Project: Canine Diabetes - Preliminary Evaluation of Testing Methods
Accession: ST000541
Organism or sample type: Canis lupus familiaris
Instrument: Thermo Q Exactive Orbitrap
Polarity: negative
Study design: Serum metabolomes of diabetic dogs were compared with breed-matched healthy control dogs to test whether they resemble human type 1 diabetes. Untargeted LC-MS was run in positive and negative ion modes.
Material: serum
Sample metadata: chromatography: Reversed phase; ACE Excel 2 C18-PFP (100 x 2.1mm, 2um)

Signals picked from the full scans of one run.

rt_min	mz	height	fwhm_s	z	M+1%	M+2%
16.82	132.9002	2.0e5	29	-	-	-
16.83	171.8314	1.5e5	25	-	-	-
16.84	169.8340	2.7e5	22	-	-	-
16.85	119.9076	1.0e5	29	-	-	-
16.85	142.9290	4.5e5	188	-	-	-
16.85	102.9323	2.8e5	203	-	-	-
16.86	149.9944	5.5e5	118	1	7	-
16.86	167.8366	2.1e5	22	-	-	-
16.86	137.8918	1.5e5	24	-	-	-
16.87	212.9107	1.6e5	33	-	-	-
16.87	252.9032	9.4e4	117	-	-	-
16.87	135.8947	4.3e5	28	-	-	-
16.87	161.9353	2.0e5	28	-	-	-
16.88	902.5213	1.5e5	109	-	-	-
16.89	159.9391	3.2e5	27	-	-	-
16.89	129.9758	2.4e5	31	-	-	-
16.90	98.9389	2.7e5	131	-	-	-
16.90	194.9057	2.8e5	141	-	-	-
16.90	174.8870	2.7e5	128	-	-	-
16.90	162.9824	1.9e5	67	-	-	-
16.90	87.0083	1.4e5	21	-	-	-
16.91	213.0151	9.2e4	25	-	-	-
16.91	116.9637	1.1e5	2	-	-	-
16.92	184.8968	8.9e4	28	-	-	-
16.92	164.8390	7.7e4	17	-	-	-
16.92	138.8602	8.3e4	21	-	-	-
16.93	148.9187	4.3e5	286	-	-	-
16.93	163.8974	1.2e5	36	-	-	-
16.93	119.9469	1.1e5	19	-	-	-
16.93	328.9036	8.1e4	46	-	-	-
16.93	194.9242	4.1e5	142	-	-	-
16.93	208.8247	8.2e4	46	-	-	-
16.93	262.9112	8.2e4	47	-	-	-
16.94	99.9253	3.5e5	7	-	-	-
16.94	104.9536	1.5e5	25	-	-	-
16.94	138.8905	1.5e5	34	-	-	-
16.94	176.8432	9.0e4	22	-	-	-
16.94	158.9409	7.8e4	24	-	-	-
16.94	828.5730	1.4e5	141	-	-	-
16.95	92.0066	2.0e5	38	-	-	-
16.95	260.9160	1.8e5	139	-	-	-
16.95	801.5480	8.7e4	17	-	-	-
16.97	180.9730	2.0e5	69	-	-	-
16.97	121.9997	1.2e5	32	-	-	-
16.98	112.9986	1.5e5	2	-	-	-
16.98	182.8999	1.3e5	33	-	-	-
16.98	248.9603	1.2e5	57	-	-	-
16.98	148.9387	9.9e4	46	-	-	-
16.98	831.5951	6.3e5	121	1	46	-
16.99	820.5620	7.5e4	26	-	-	-
16.99	116.9636	1.2e5	3	-	-	-
16.99	178.8424	9.8e4	21	-	-	-
16.99	113.9891	1.8e5	142	-	-	-
16.99	128.8815	9.0e4	19	-	-	-
17.02	98.0357	2.8e5	2	-	-	-
17.02	126.0309	1.9e5	2	-	-	-
17.02	160.0272	1.7e5	6	-	-	-
17.02	164.0579	1.1e5	2	-	-	-
17.02	100.9990	7.4e4	1	-	-	-
17.02	133.0156	6.4e5	5	-	-	-
17.02	160.0629	5.7e5	3	-	-	-
17.02	188.0577	4.9e5	2	-	-	-
17.02	165.0415	4.1e5	2	-	-	-
17.02	163.0625	4.1e5	3	-	-	-
17.02	186.0784	3.6e5	2	1	7	-
17.02	174.0785	3.4e5	2	-	-	-
17.02	199.0736	3.2e5	2	-	-	-
17.02	148.0393	2.9e5	3	-	-	-
17.02	135.0676	2.8e5	3	-	-	-
17.02	138.0308	2.7e5	5	-	-	-
17.02	176.0579	2.6e5	2	-	-	-
17.02	173.0716	2.3e5	2	-	-	-
17.02	175.0624	2.2e5	4	-	-	-
17.02	123.0438	2.1e5	2	-	-	-
17.02	150.0550	2.0e5	2	-	-	-
17.02	148.0628	1.9e5	4	-	-	-
17.02	137.0468	1.8e5	4	-	-	-
17.02	140.0465	1.8e5	2	-	-	-
17.02	173.0585	1.8e5	4	-	-	-
17.02	177.0416	1.5e5	3	-	-	-
17.02	163.0262	1.5e5	2	-	-	-
17.02	162.0427	1.5e5	4	-	-	-
17.02	190.0734	1.4e5	2	-	-	-
17.02	151.0260	1.4e5	4	-	-	-
17.02	215.0686	1.4e5	2	-	-	-
17.02	175.0508	1.4e5	2	-	-	-
17.02	179.0573	1.4e5	2	-	-	-
17.02	202.0734	1.4e5	2	-	-	-
17.02	213.0894	1.3e5	2	-	-	-
17.02	134.0723	1.3e5	4	-	-	-
17.02	151.0625	1.2e5	2	-	-	-
17.02	187.0737	1.1e5	2	-	-	-
17.02	121.0595	1.0e5	2	-	-	-
17.02	225.0892	1.0e5	2	-	-	-
17.02	213.0531	1.0e5	2	-	-	-
17.02	152.0465	9.3e4	4	-	-	-
17.02	224.0692	9.2e4	2	-	-	-
17.02	201.0531	8.7e4	3	-	-	-
17.02	238.0846	8.2e4	2	-	-	-
17.02	227.0687	8.2e4	2	-	-	-
17.02	171.0561	3.6e5	4	-	-	-
17.02	164.0340	1.6e5	2	-	-	-
17.02	187.0502	1.2e5	3	-	-	-
17.03	79.0296	3.0e5	1	-	-	-
17.03	185.0714	1.5e5	4	-	-	-
17.03	136.0392	1.1e5	4	-	-	-
17.03	109.0280	5.6e5	4	-	-	-
17.03	211.0736	3.1e5	3	-	-	-
17.03	97.0404	2.7e5	5	-	-	-
17.03	146.0600	1.8e5	5	-	-	-
17.03	88.0062	1.7e5	1	-	-	-
17.03	148.0343	9.5e4	2	-	-	-
17.03	108.0565	6.6e5	3	1	8	-
17.03	97.0040	5.5e5	9	-	-	-
17.03	93.0284	4.6e5	5	-	-	-
17.03	159.0555	4.5e5	5	-	-	-
17.03	185.0585	2.9e5	4	-	-	-
17.03	82.0405	2.2e5	5	-	-	-
17.03	162.0553	2.0e5	4	-	-	-
17.03	84.0217	1.6e5	4	-	-	-
17.03	98.0119	1.6e5	5	-	-	-
17.03	198.0666	1.3e5	2	-	-	-
17.03	173.0351	1.2e5	5	-	-	-
17.03	123.0075	1.1e5	5	-	-	-
17.03	150.0499	9.2e4	2	-	-	-
17.04	81.0453	9.7e4	2	-	-	-
17.04	135.0438	3.6e5	5	-	-	-
17.04	121.0238	2.7e5	6	-	-	-
17.05	186.0422	3.0e5	4	-	-	-
17.05	136.0151	1.9e5	6	-	-	-
17.05	198.0785	1.8e5	5	-	-	-
17.05	200.0578	1.8e5	4	-	-	-
17.05	223.0737	1.7e5	4	-	-	-
17.05	175.0261	1.5e5	2	-	-	-
17.05	222.0536	1.2e5	3	-	-	-
17.05	174.0547	1.0e5	5	-	-	-
17.05	196.0629	6.0e5	3	-	-	-
17.05	173.0468	5.7e5	3	-	-	-
17.05	171.0675	5.5e5	4	-	-	-
17.05	192.0317	5.4e5	3	-	-	-
17.05	157.0156	4.5e5	3	-	-	-
17.05	183.0312	4.0e5	3	-	-	-
17.05	185.0469	4.0e5	3	-	-	-
17.05	183.0674	4.0e5	3	-	-	-
17.05	160.0518	3.5e5	3	-	-	-
17.05	159.0436	3.0e5	3	-	-	-
17.05	181.0404	2.8e5	3	-	-	-
17.05	172.0518	2.8e5	3	-	-	-
17.05	209.0581	2.7e5	5	-	-	-
17.05	197.0469	2.6e5	3	-	-	-
17.05	195.0556	2.6e5	3	-	-	-
17.05	182.0601	2.5e5	3	-	-	-
17.05	198.0421	2.3e5	2	-	-	-
17.05	221.0581	2.2e5	2	-	-	-
17.05	193.0269	2.2e5	3	-	-	-
17.05	184.0267	2.0e5	3	-	-	-
17.05	210.0784	1.6e5	3	-	-	-
17.05	210.0422	1.6e5	3	-	-	-
17.05	212.0578	1.5e5	2	-	-	-
17.05	208.0506	1.3e5	3	-	-	-
17.05	235.0735	1.3e5	2	-	-	-
17.05	210.0661	1.2e5	4	-	-	-
17.05	186.0550	1.2e5	3	-	-	-
17.05	196.0267	1.2e5	2	-	-	-
17.05	224.0577	1.1e5	3	-	-	-
17.05	211.0624	9.3e4	3	-	-	-
17.05	208.0264	8.2e4	3	-	-	-
17.05	201.0419	7.5e4	2	-	-	-
17.05	183.0554	4.6e5	5	-	-	-
17.05	137.0356	2.8e5	4	-	-	-
17.05	184.0394	1.9e5	3	-	-	-
17.05	164.0465	1.8e5	5	-	-	-
17.05	148.0282	1.7e5	3	-	-	-
17.05	160.0153	1.5e5	3	-	-	-
17.05	203.0363	1.2e5	3	-	-	-
17.05	178.0162	1.0e5	3	-	-	-
17.05	176.0465	9.6e4	3	-	-	-
17.05	153.0459	8.7e4	3	-	-	-
17.05	173.0830	8.4e4	4	-	-	-
17.05	211.0376	8.1e4	1	-	-	-
17.05	234.0784	7.8e4	2	-	-	-
17.06	80.0249	4.6e5	3	-	-	-
17.06	96.0326	4.3e5	6	-	-	-
17.06	194.0351	2.2e5	3	-	-	-
17.06	205.0519	2.2e5	3	-	-	-
17.06	218.0348	1.2e5	2	-	-	-
17.06	209.0703	1.2e5	3	-	-	-
17.06	220.0503	1.0e5	2	-	-	-
17.06	193.9424	1.0e5	2	-	-	-
17.06	190.9285	9.3e4	2	-	-	-
17.06	188.0341	8.4e4	3	-	-	-
17.06	186.0666	8.0e4	5	-	-	-
17.06	169.0284	3.3e5	3	-	-	-
17.06	195.0426	3.1e5	3	-	-	-
17.06	172.0397	2.3e5	3	-	-	-
17.06	204.0315	2.2e5	3	-	-	-
17.06	220.0628	2.1e5	3	-	-	-
17.06	171.0201	1.7e5	3	-	-	-
17.06	149.0357	1.6e5	4	-	-	-
17.06	161.0358	1.6e5	3	-	-	-
17.06	187.0624	1.6e5	3	-	-	-
17.06	209.0468	1.6e5	2	-	-	-
17.06	79.0058	1.5e5	4	-	-	-
17.06	109.0166	1.5e5	3	-	-	-
17.06	185.0347	1.3e5	3	-	-	-
17.06	172.0152	1.2e5	3	-	-	-
17.06	230.0471	1.2e5	3	-	-	-
17.06	100.0064	1.2e5	3	-	-	-
17.06	173.0231	1.1e5	3	-	-	-
17.06	210.0538	1.1e5	3	-	-	-
17.06	146.9386	1.1e5	2	-	-	-
17.06	194.0227	1.0e5	2	-	-	-
17.06	149.0230	1.0e5	3	-	-	-
17.06	98.0244	9.7e4	6	-	-	-
17.06	208.0383	9.3e4	3	-	-	-
17.06	219.0547	9.0e4	2	-	-	-
17.06	187.0383	8.8e4	3	-	-	-
17.06	199.0262	7.9e4	2	-	-	-
17.06	148.0027	7.5e4	3	-	-	-
17.06	156.0566	6.6e5	3	-	-	-
17.06	171.0313	6.6e5	3	-	-	-
17.06	150.0308	6.3e5	5	-	-	-
17.06	152.0254	5.9e5	3	-	-	-
17.06	153.0207	5.8e5	3	-	-	-
17.06	158.0601	5.8e5	5	-	-	-
17.06	94.0043	5.6e5	4	-	-	-
17.06	170.0362	5.4e5	3	-	-	-
17.06	109.0406	5.4e5	5	-	-	-
17.06	121.0406	5.2e5	3	-	-	-
17.06	104.0377	4.9e5	4	-	-	-
17.06	156.0210	4.9e5	3	-	-	-
17.06	206.0472	4.6e5	3	-	-	-
17.06	148.0516	4.2e5	5	-	-	-
17.06	183.0426	4.0e5	5	-	-	-
17.06	208.0629	3.7e5	3	-	-	-
17.06	135.0201	3.6e5	3	-	-	-
17.06	178.0285	3.5e5	4	-	-	-
17.06	146.0235	3.5e5	5	-	-	-
17.06	166.0291	3.5e5	3	-	-	-
17.06	160.0393	3.5e5	5	-	-	-
17.06	167.0251	3.4e5	3	-	-	-
17.06	171.9337	3.4e5	2	-	-	-
17.06	180.0445	3.3e5	3	-	-	-
17.06	169.0157	3.3e5	3	-	-	-
17.06	207.0425	3.0e5	3	-	-	-
17.06	147.0439	2.6e5	3	-	-	-
17.06	182.0358	2.6e5	3	-	-	-
17.06	190.0158	2.6e5	3	-	-	-
17.06	94.0407	2.5e5	7	-	-	-
17.06	101.0143	2.5e5	4	-	-	-
17.06	96.0088	2.5e5	3	-	-	-
17.06	181.0278	2.4e5	3	-	-	-
17.06	158.0238	2.4e5	3	-	-	-
17.06	131.0490	2.3e5	2	-	-	-
17.06	148.9448	2.3e5	2	-	-	-
17.06	195.0313	2.1e5	3	-	-	-
17.06	184.0513	2.1e5	5	-	-	-
17.06	180.0565	2.1e5	3	-	-	-
17.06	148.0152	2.0e5	3	-	-	-
17.06	178.0410	2.0e5	3	-	-	-
17.06	76.0061	1.9e5	4	-	-	-
17.06	162.0309	1.9e5	3	-	-	-
17.06	207.0554	1.9e5	3	-	-	-
17.06	122.0244	1.6e5	5	-	-	-
17.06	139.0182	1.5e5	3	-	-	-
17.06	219.0425	1.5e5	3	-	-	-
17.06	207.0672	1.5e5	2	-	-	-
17.06	180.0201	1.4e5	3	-	-	-
17.06	199.0627	1.3e5	3	-	-	-
17.06	205.0267	1.3e5	2	-	-	-
17.06	170.0113	1.3e5	2	-	-	-
17.06	232.0627	1.3e5	2	-	-	-
17.06	233.0580	1.3e5	3	-	-	-
17.06	222.0783	1.3e5	2	-	-	-
17.06	197.0707	1.2e5	4	-	-	-
17.06	189.0419	1.2e5	5	-	-	-
17.06	194.0602	1.1e5	3	-	-	-
17.06	231.0424	1.1e5	3	-	-	-
17.06	198.0539	1.1e5	3	-	-	-
17.06	190.0410	1.0e5	3	-	-	-
17.06	149.9526	9.7e4	2	-	-	-
17.06	212.9373	9.7e4	1	-	-	-
17.06	187.9288	9.6e4	2	-	-	-
17.06	217.0517	9.5e4	2	-	-	-
17.06	186.0308	9.1e4	2	-	-	-
17.06	147.0560	8.9e4	4	-	-	-
17.06	198.0308	8.7e4	3	-	-	-
17.06	192.0201	8.2e4	2	-	-	-
17.06	245.0582	8.1e4	2	-	-	-
17.06	150.9477	8.1e4	2	-	-	-
17.06	199.0375	7.9e4	4	-	-	-
17.06	188.0465	7.6e4	3	-	-	-
17.06	217.0268	7.4e4	2	-	-	-
17.07	109.0042	6.5e5	4	-	-	-
17.07	93.0200	5.9e5	3	-	-	-
17.07	133.0407	5.7e5	3	-	-	-
17.07	104.0014	5.6e5	4	-	-	-
17.07	123.0200	5.5e5	8	-	-	-
17.07	152.9392	5.3e5	3	-	-	-
17.07	157.0284	5.2e5	3	-	-	-
17.07	105.0456	5.0e5	4	-	-	-
17.07	139.0302	4.9e5	3	-	-	-
17.07	147.0200	4.9e5	4	-	-	-
17.07	152.0128	4.8e5	3	-	-	-
17.07	191.0363	4.1e5	3	-	-	-
17.07	193.0519	3.9e5	3	-	-	-
17.07	193.0394	3.8e5	3	-	-	-
17.07	168.0561	3.8e5	3	-	-	-
17.07	125.0356	3.6e5	7	-	-	-
17.07	168.0207	3.4e5	3	-	-	-
17.07	171.0437	3.2e5	3	-	-	-
17.07	151.0177	3.1e5	3	-	-	-
17.07	179.0242	3.0e5	3	-	-	-
17.07	195.0675	3.0e5	3	-	-	-
17.07	121.0157	2.6e5	5	-	-	-
17.07	105.0093	2.6e5	4	-	-	-
17.07	109.9419	2.6e5	3	-	-	-
17.07	170.0603	2.6e5	3	-	-	-
17.07	106.0045	2.4e5	5	-	-	-
17.07	174.0308	2.3e5	3	-	-	-
17.07	170.0241	2.3e5	3	-	-	-
17.07	77.0139	2.0e5	5	-	-	-
17.07	94.0294	1.9e5	3	-	-	-
17.07	189.0206	1.8e5	3	-	-	-
17.07	196.0508	1.8e5	4	-	-	-
17.07	218.0471	1.7e5	3	-	-	-
17.07	122.0122	1.6e5	4	-	-	-
17.07	82.0293	1.6e5	6	-	-	-
17.07	164.0133	1.5e5	3	-	-	-
17.07	205.0391	1.2e5	3	-	-	-
17.07	196.0389	1.2e5	3	-	-	-
17.07	121.9996	1.2e5	11	-	-	-
17.07	109.9338	1.1e5	3	-	-	-
17.07	170.0721	1.1e5	3	-	-	-
17.07	133.0045	1.0e5	4	-	-	-
17.07	136.0277	1.0e5	6	-	-	-
17.07	197.0344	9.3e4	3	-	-	-
17.07	177.0332	9.0e4	3	-	-	-
17.07	221.0465	8.9e4	3	-	-	-
17.07	163.0387	8.8e4	3	-	-	-
17.07	161.0231	8.6e4	4	-	-	-
17.07	206.0589	7.8e4	1	-	-	-
17.07	211.0499	7.7e4	3	-	-	-
17.07	164.0254	5.5e5	3	-	-	-
17.07	108.9493	4.2e5	3	-	-	-
17.07	192.0446	2.1e5	3	-	-	-
17.07	124.9444	1.9e5	3	-	-	-
17.07	149.9396	1.4e5	3	-	-	-
17.07	110.0121	1.2e5	4	-	-	-
17.07	122.9651	1.2e5	2	-	-	-
17.07	206.0351	8.6e4	3	-	-	-
17.07	85.0039	6.6e5	5	-	-	-
17.07	204.0436	7.8e4	2	-	-	-
17.07	111.9374	1.1e5	3	-	-	-
17.08	78.0218	5.2e5	4	-	-	-
17.08	133.9448	2.6e5	3	-	-	-
17.08	84.0086	2.3e5	10	-	-	-
17.08	125.0146	7.8e4	4	-	-	-
17.08	152.0380	7.4e4	3	-	-	-
17.08	111.0199	6.4e5	6	-	-	-
17.08	112.0068	4.8e5	4	-	-	-
17.08	137.0145	2.8e5	4	-	-	-
17.09	112.0192	1.5e5	4	-	-	-
17.10	83.0008	1.2e5	5	-	-	-
17.11	87.0196	2.7e5	5	-	-	-
17.11	112.0152	1.4e5	6	-	-	-
17.11	80.9744	3.5e5	5	-	-	-
17.11	82.9714	1.8e5	5	-	-	-
17.11	126.9051	7.6e4	10	-	-	-
17.12	115.0513	1.0e5	10	-	-	-
17.24	94.0043	1.1e5	5	-	-	-
17.24	93.0201	9.4e4	1	-	-	-
17.25	79.0296	1.6e5	3	-	-	-
17.25	74.0030	2.4e5	5	1	7	-
17.25	88.0188	1.8e5	6	-	-	-
17.25	87.0110	7.4e4	5	-	-	-
17.30	80.9744	7.5e4	6	-	-	-
17.35	88.0063	2.1e5	4	-	-	-
17.48	88.0063	1.9e5	5	-	-	-
